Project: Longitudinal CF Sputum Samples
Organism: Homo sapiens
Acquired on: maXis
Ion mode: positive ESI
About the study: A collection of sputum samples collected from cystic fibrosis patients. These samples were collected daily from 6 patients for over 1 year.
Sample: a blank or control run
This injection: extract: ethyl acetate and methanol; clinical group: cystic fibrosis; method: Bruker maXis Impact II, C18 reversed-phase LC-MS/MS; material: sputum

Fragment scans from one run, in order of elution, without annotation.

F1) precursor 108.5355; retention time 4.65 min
87.0057:1.000|106.0324:0.672|96.0076:0.543|105.0132:0.138|81.0288:0.123|97.0239:0.123|86.0072:0.072

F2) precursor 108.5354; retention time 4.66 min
106.0323:1.000|96.0112:0.280|81.0324:0.262|95.0101:0.252|97.0274:0.168|105.0148:0.145|87.0026:0.140|97.1215:0.140|77.9975:0.135|81.0451:0.135

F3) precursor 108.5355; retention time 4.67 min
96.0076:1.000|106.0342:0.754|87.0058:0.737|97.0278:0.610|81.0323:0.356|86.0071:0.331|77.9986:0.246

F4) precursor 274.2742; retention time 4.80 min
274.2720:1.000|256.2615:0.177|179.1724:0.077|230.0030:0.075|250.9352:0.075|150.9799:0.072|156.9766:0.066|251.0565:0.064|218.0139:0.061|155.1101:0.055

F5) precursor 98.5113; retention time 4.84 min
87.0046:1.000|96.0071:0.488|77.9983:0.347|88.0211:0.165

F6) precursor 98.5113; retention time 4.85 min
96.0081:1.000|87.0026:0.373|81.0351:0.108

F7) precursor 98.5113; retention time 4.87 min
87.0046:1.000|96.0109:0.902|88.0225:0.815|79.0180:0.642

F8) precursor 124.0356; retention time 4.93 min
124.0360:1.000|112.0344:0.104|100.0314:0.098

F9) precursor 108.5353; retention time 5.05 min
96.0089:1.000|81.0346:0.655|87.0046:0.637|106.0314:0.531|87.0540:0.442|97.0310:0.363|105.0061:0.310

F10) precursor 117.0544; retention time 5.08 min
117.0510:1.000|75.0522:0.387|99.0421:0.330|76.0395:0.191|106.0327:0.172|99.0274:0.153|95.0314:0.139|111.9688:0.081

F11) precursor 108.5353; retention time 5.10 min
106.0306:1.000|97.0254:0.768|96.0067:0.420|86.0047:0.330|86.9977:0.322|105.0508:0.286|88.0248:0.241|97.0058:0.205

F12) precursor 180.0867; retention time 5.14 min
163.0585:1.000|85.0299:0.260|117.0492:0.253|164.0608:0.199|162.0875:0.121|133.0858:0.114|137.0409:0.110|112.0774:0.103|145.0418:0.096|111.9644:0.085
